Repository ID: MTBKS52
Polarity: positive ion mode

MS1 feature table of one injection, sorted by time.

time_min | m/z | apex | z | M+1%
17.94 | 149.956 | 4.5e1 | - | -
17.94 | 304.878 | 3.5e1 | - | -
17.94 | 110.525 | 3.2e1 | - | -
17.94 | 117.939 | 2.9e1 | - | -
17.95 | 145.937 | 4.1e1 | - | -
17.95 | 299.897 | 3.6e1 | - | -
17.95 | 144.983 | 3.4e1 | - | -
17.95 | 127.969 | 2.1e1 | - | -
17.95 | 451.769 | 1.7e1 | - | -
17.95 | 176.970 | 1.3e1 | - | -
17.96 | 109.027 | 2.4e1 | - | -
17.97 | 355.829 | 6.1e0 | - | -
17.98 | 124.964 | 1.5e1 | - | -
17.98 | 180.988 | 1.3e1 | - | -
17.98 | 500.750 | 1.2e1 | - | -
17.98 | 422.753 | 1.0e1 | - | -
17.99 | 385.816 | 2.3e1 | - | -
17.99 | 125.476 | 1.5e1 | - | -
17.99 | 287.883 | 5.6e1 | - | -
17.99 | 133.975 | 2.5e1 | - | -
17.99 | 332.850 | 1.0e1 | - | -
18.00 | 334.863 | 4.7e1 | - | -
18.00 | 300.893 | 1.8e1 | - | -
18.00 | 262.855 | 1.7e1 | - | -
18.00 | 572.635 | 1.4e1 | - | -
18.00 | 457.720 | 1.3e1 | - | -
18.00 | 108.968 | 1.2e1 | - | -
18.01 | 153.000 | 1.9e1 | - | -
18.01 | 134.477 | 1.2e1 | - | -
18.01 | 377.773 | 6.6e0 | - | -
18.02 | 146.975 | 2.4e1 | - | -
18.02 | 576.628 | 1.8e1 | - | -
18.02 | 206.434 | 1.6e1 | - | -
18.02 | 117.967 | 1.3e1 | - | -
18.02 | 512.780 | 8.1e0 | - | -
18.03 | 117.943 | 2.8e1 | - | -
18.03 | 386.805 | 1.9e1 | - | -
18.03 | 505.702 | 8.1e0 | - | -
18.04 | 185.958 | 3.4e1 | - | -
18.04 | 125.472 | 2.5e1 | - | -
18.04 | 223.908 | 1.8e1 | - | -
18.04 | 109.023 | 1.4e1 | - | -
18.04 | 187.953 | 1.3e1 | - | -
18.04 | 235.875 | 7.1e0 | - | -
18.05 | 115.973 | 3.7e1 | - | -
18.05 | 304.885 | 2.3e1 | - | -
18.05 | 308.840 | 8.8e0 | - | -
18.05 | 414.721 | 4.8e1 | - | -
18.05 | 574.636 | 1.0e1 | - | -
18.05 | 129.963 | 1.0e1 | - | -
18.06 | 334.859 | 5.7e1 | - | -
18.06 | 310.839 | 4.8e1 | - | -
18.06 | 305.865 | 4.0e1 | - | -
18.06 | 165.448 | 3.5e1 | - | -
18.07 | 141.001 | 1.0e1 | - | -
18.07 | 496.680 | 6.1e0 | - | -
18.08 | 143.962 | 3.2e1 | - | -
18.08 | 144.986 | 2.7e1 | - | -
18.08 | 155.985 | 1.9e1 | - | -
18.08 | 173.953 | 1.0e1 | - | -
18.09 | 256.881 | 2.0e1 | - | -
18.09 | 125.972 | 1.7e1 | - | -
18.09 | 155.996 | 1.6e1 | - | -
18.10 | 239.890 | 6.3e0 | - | -
18.10 | 338.830 | 3.3e1 | - | -
18.10 | 480.688 | 1.4e1 | - | -
18.10 | 288.880 | 8.5e0 | - | -
18.10 | 515.634 | 6.1e0 | - | -
18.11 | 117.939 | 2.7e1 | - | -
18.11 | 149.955 | 1.8e1 | - | -
18.11 | 100.019 | 6.4e0 | - | -
18.12 | 115.972 | 4.2e1 | - | -
18.12 | 191.924 | 1.0e1 | - | -
18.12 | 525.659 | 6.1e0 | - | -
18.13 | 293.834 | 4.0e1 | - | -
18.13 | 318.778 | 2.1e1 | - | -
18.13 | 247.862 | 1.3e1 | - | -
18.13 | 185.916 | 1.3e1 | - | -
18.13 | 527.677 | 8.5e0 | - | -
18.13 | 103.960 | 6.1e0 | - | -
18.14 | 263.865 | 2.7e1 | - | -
18.14 | 156.968 | 1.9e1 | - | -
18.14 | 136.466 | 1.6e1 | - | -
18.14 | 206.429 | 7.1e0 | - | -
18.16 | 244.871 | 2.0e1 | - | -
18.16 | 134.477 | 1.0e1 | - | -
18.16 | 131.935 | 9.1e0 | - | -
18.17 | 165.451 | 3.0e1 | - | -
18.18 | 126.969 | 1.9e1 | - | -
18.18 | 112.022 | 1.3e1 | - | -
18.18 | 125.477 | 7.1e0 | - | -
18.19 | 334.859 | 3.9e1 | - | -
18.19 | 149.958 | 1.2e1 | - | -
18.19 | 110.524 | 9.1e0 | - | -
18.19 | 307.849 | 7.1e0 | - | -
18.19 | 109.966 | 7.1e0 | - | -
18.20 | 101.974 | 1.0e1 | - | -
18.20 | 312.841 | 5.1e0 | - | -
18.21 | 129.956 | 1.1e1 | - | -
18.21 | 259.880 | 3.5e1 | - | -
